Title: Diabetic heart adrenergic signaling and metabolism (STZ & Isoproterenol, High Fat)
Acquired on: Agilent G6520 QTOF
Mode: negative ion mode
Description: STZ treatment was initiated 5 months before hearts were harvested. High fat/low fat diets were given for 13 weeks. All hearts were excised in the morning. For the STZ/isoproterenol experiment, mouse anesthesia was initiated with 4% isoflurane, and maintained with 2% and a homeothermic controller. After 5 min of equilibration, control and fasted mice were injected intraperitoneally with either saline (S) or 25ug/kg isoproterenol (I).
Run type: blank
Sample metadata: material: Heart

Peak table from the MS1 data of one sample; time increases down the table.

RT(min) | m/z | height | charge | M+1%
8.90 | 898.579 | 1.3e3 | - | -
8.92 | 504.918 | 2.6e3 | - | -
8.92 | 462.831 | 2.0e3 | - | -
8.92 | 510.895 | 2.0e3 | - | -
8.92 | 498.916 | 1.9e3 | - | -
8.92 | 612.755 | 1.4e3 | - | -
8.94 | 364.880 | 4.2e3 | - | -
8.94 | 820.530 | 2.1e3 | - | -
8.94 | 598.843 | 1.9e3 | - | -
8.94 | 680.847 | 1.9e3 | - | -
8.94 | 404.871 | 1.8e3 | - | -
8.94 | 590.991 | 1.8e3 | - | -
8.94 | 845.575 | 1.4e3 | - | -
8.95 | 420.922 | 3.8e3 | - | -
8.95 | 422.919 | 3.0e3 | - | -
8.95 | 357.000 | 2.9e3 | - | -
8.95 | 486.869 | 2.6e3 | - | -
8.95 | 862.539 | 2.0e3 | - | -
8.95 | 486.945 | 2.0e3 | - | -
8.95 | 924.556 | 1.5e3 | - | -
8.95 | 618.759 | 1.5e3 | - | -
8.95 | 444.802 | 1.4e3 | - | -
8.95 | 486.785 | 1.4e3 | - | -
8.97 | 108.984 | 2.2e3 | - | -
8.97 | 499.017 | 2.0e3 | - | -
8.97 | 87.003 | 1.8e3 | - | -
8.97 | 200.960 | 1.6e3 | - | -
8.97 | 604.766 | 1.5e3 | - | -
8.97 | 484.787 | 1.4e3 | - | -
8.99 | 216.057 | 3.3e3 | - | -
8.99 | 131.976 | 3.1e3 | - | -
8.99 | 608.880 | 2.9e3 | - | -
8.99 | 335.017 | 2.9e3 | - | -
8.99 | 522.978 | 1.9e3 | - | -
8.99 | 439.000 | 1.8e3 | - | -
8.99 | 478.880 | 1.8e3 | - | -
8.99 | 602.777 | 1.8e3 | - | -
8.99 | 714.924 | 1.7e3 | - | -
8.99 | 832.666 | 1.6e3 | - | -
8.99 | 774.723 | 1.6e3 | - | -
8.99 | 752.684 | 1.4e3 | - | -
9.00 | 338.922 | 5.3e3 | - | -
9.00 | 257.063 | 3.1e3 | - | -
9.00 | 440.979 | 2.6e3 | - | -
9.00 | 660.735 | 1.7e3 | - | -
9.00 | 826.617 | 1.6e3 | - | -
9.00 | 744.716 | 1.4e3 | - | -
9.02 | 177.997 | 1.6e3 | - | -
9.04 | 504.836 | 3.0e3 | - | -
9.04 | 358.976 | 2.2e3 | - | -
9.04 | 844.574 | 2.0e3 | 1 | 58
9.04 | 662.727 | 1.9e3 | - | -
9.04 | 496.956 | 1.6e3 | - | -
9.04 | 726.716 | 1.5e3 | - | -
9.04 | 872.591 | 1.4e3 | - | -
9.05 | 275.000 | 5.2e3 | - | -
9.05 | 544.819 | 2.4e3 | - | -
9.05 | 358.980 | 2.0e3 | - | -
9.05 | 450.865 | 2.0e3 | - | -
9.05 | 354.866 | 1.7e3 | - | -
9.05 | 504.756 | 1.4e3 | - | -
9.05 | 628.761 | 1.3e3 | - | -
9.07 | 638.828 | 1.6e3 | - | -
9.07 | 756.711 | 1.3e3 | - | -
9.07 | 896.556 | 1.3e3 | - | -
9.08 | 420.840 | 2.7e3 | - | -
9.08 | 392.973 | 2.7e3 | - | -
9.08 | 610.781 | 2.2e3 | - | -
9.08 | 526.798 | 2.1e3 | - | -
9.08 | 868.547 | 1.6e3 | - | -
9.08 | 306.992 | 1.5e3 | - | -
9.08 | 982.506 | 1.5e3 | - | -
9.08 | 472.912 | 1.4e3 | - | -
9.10 | 502.840 | 3.1e3 | - | -
9.10 | 656.889 | 2.1e3 | - | -
9.10 | 486.951 | 1.9e3 | - | -
9.10 | 470.838 | 1.7e3 | - | -
9.10 | 253.017 | 1.7e3 | - | -
9.10 | 666.740 | 1.6e3 | - | -
9.10 | 828.580 | 1.6e3 | - | -
9.12 | 532.945 | 3.8e3 | - | -
9.12 | 332.956 | 2.8e3 | - | -
9.12 | 416.939 | 2.5e3 | - | -
9.12 | 414.957 | 2.1e3 | - | -
9.12 | 151.016 | 1.7e3 | - | -
9.12 | 438.851 | 1.7e3 | - | -
9.12 | 310.971 | 1.7e3 | - | -
9.13 | 624.769 | 1.8e3 | - | -
9.13 | 562.770 | 1.7e3 | - | -
9.13 | 331.034 | 1.6e3 | - | -
9.13 | 866.529 | 1.5e3 | - | -
9.15 | 818.533 | 3.0e3 | - | -
9.15 | 334.942 | 2.3e3 | - | -
9.15 | 480.790 | 2.2e3 | - | -
9.15 | 906.531 | 1.6e3 | - | -
9.15 | 720.690 | 1.6e3 | - | -
9.15 | 888.540 | 1.5e3 | - | -
9.17 | 392.905 | 2.6e3 | - | -
9.17 | 460.828 | 2.4e3 | - | -
9.17 | 310.905 | 2.3e3 | - | -
9.17 | 634.836 | 1.9e3 | - | -
9.17 | 232.988 | 1.8e3 | - | -
9.17 | 306.840 | 1.7e3 | - | -
9.17 | 556.743 | 1.5e3 | - | -
9.17 | 638.620 | 1.5e3 | - | -
9.17 | 830.574 | 1.4e3 | - | -
9.17 | 902.525 | 1.3e3 | - | -
9.18 | 256.921 | 3.0e3 | - | -
9.18 | 574.886 | 2.4e3 | - | -
9.18 | 446.799 | 1.7e3 | - | -
9.18 | 980.509 | 1.6e3 | - | -
9.18 | 448.871 | 1.6e3 | - | -
9.18 | 656.802 | 1.5e3 | - | -
9.20 | 462.911 | 2.1e3 | - | -
9.20 | 190.984 | 1.8e3 | - | -
9.20 | 560.794 | 1.7e3 | - | -
9.20 | 886.547 | 1.6e3 | - | -
9.20 | 117.968 | 1.5e3 | - | -
9.20 | 742.635 | 1.5e3 | - | -
9.20 | 887.540 | 1.5e3 | - | -
9.20 | 580.913 | 1.4e3 | - | -
9.22 | 709.917 | 1.9e3 | - | -
9.22 | 510.913 | 1.9e3 | - | -
9.22 | 520.783 | 1.8e3 | - | -
9.22 | 622.722 | 1.8e3 | - | -
9.22 | 858.544 | 1.7e3 | - | -
9.22 | 870.536 | 1.6e3 | - | -
9.22 | 738.644 | 1.5e3 | - | -
9.22 | 822.577 | 1.4e3 | - | -
9.23 | 566.872 | 2.7e3 | - | -
9.23 | 380.905 | 2.5e3 | - | -
9.23 | 504.756 | 1.8e3 | - | -
9.23 | 528.714 | 1.8e3 | - | -
9.23 | 810.557 | 1.7e3 | - | -
9.23 | 862.525 | 1.7e3 | - | -
9.23 | 436.860 | 1.7e3 | - | -
9.23 | 788.619 | 1.6e3 | - | -
9.25 | 250.956 | 4.2e3 | - | -
9.25 | 378.913 | 3.5e3 | - | -
9.25 | 232.990 | 2.1e3 | - | -
9.25 | 632.842 | 1.9e3 | - | -
9.25 | 386.844 | 1.9e3 | - | -
9.25 | 390.912 | 1.9e3 | - | -
9.25 | 478.795 | 1.8e3 | - | -
9.25 | 480.874 | 1.6e3 | - | -
9.25 | 538.741 | 1.5e3 | - | -
9.25 | 710.685 | 1.5e3 | - | -
9.27 | 504.834 | 2.9e3 | - | -
9.27 | 258.915 | 2.3e3 | - | -
9.27 | 180.917 | 2.2e3 | - | -
9.27 | 504.913 | 2.1e3 | - | -
9.27 | 858.524 | 1.7e3 | - | -
9.27 | 850.550 | 1.5e3 | - | -
9.27 | 584.676 | 1.5e3 | - | -
9.27 | 934.497 | 1.5e3 | - | -
9.27 | 959.944 | 1.4e3 | - | -
9.27 | 861.530 | 1.4e3 | - | -
9.28 | 462.825 | 2.2e3 | - | -
9.28 | 844.558 | 2.1e3 | - | -
9.28 | 346.914 | 2.0e3 | - | -
9.28 | 868.530 | 1.9e3 | - | -
9.28 | 816.552 | 1.8e3 | - | -
9.28 | 308.912 | 1.7e3 | - | -
9.28 | 792.551 | 1.6e3 | - | -
9.28 | 468.761 | 1.5e3 | - | -
9.28 | 898.521 | 1.5e3 | - | -
9.28 | 388.842 | 1.4e3 | - | -
9.30 | 340.918 | 4.0e3 | - | -
9.30 | 422.920 | 2.5e3 | - | -
9.30 | 284.873 | 2.4e3 | - | -
9.30 | 396.880 | 2.3e3 | - | -
9.30 | 588.654 | 2.0e3 | - | -
9.30 | 878.500 | 1.8e3 | - | -
9.30 | 428.909 | 1.8e3 | - | -
9.30 | 518.780 | 1.8e3 | - | -
9.30 | 506.830 | 1.7e3 | - | -
9.30 | 670.694 | 1.7e3 | - | -
9.30 | 896.523 | 1.5e3 | - | -
9.30 | 550.759 | 1.4e3 | - | -
9.30 | 900.524 | 1.3e3 | - | -
9.30 | 982.470 | 1.3e3 | - | -
9.32 | 221.001 | 5.0e3 | - | -
9.32 | 131.074 | 3.6e3 | - | -
9.32 | 292.832 | 2.2e3 | - | -
9.32 | 820.526 | 2.2e3 | - | -
9.32 | 450.869 | 2.1e3 | - | -
9.32 | 554.741 | 1.8e3 | - | -
9.32 | 856.540 | 1.8e3 | - | -
9.32 | 288.973 | 1.7e3 | - | -
9.32 | 778.609 | 1.7e3 | - | -
9.32 | 854.552 | 1.7e3 | - | -
9.32 | 552.759 | 1.6e3 | - | -
9.32 | 932.482 | 1.5e3 | - | -
9.32 | 874.517 | 1.5e3 | - | -
9.32 | 976.460 | 1.4e3 | - | -
9.33 | 146.056 | 2.7e3 | - | -
9.33 | 520.778 | 1.9e3 | - | -
9.33 | 518.709 | 1.9e3 | - | -
9.33 | 580.669 | 1.5e3 | - | -
9.33 | 794.576 | 1.5e3 | - | -
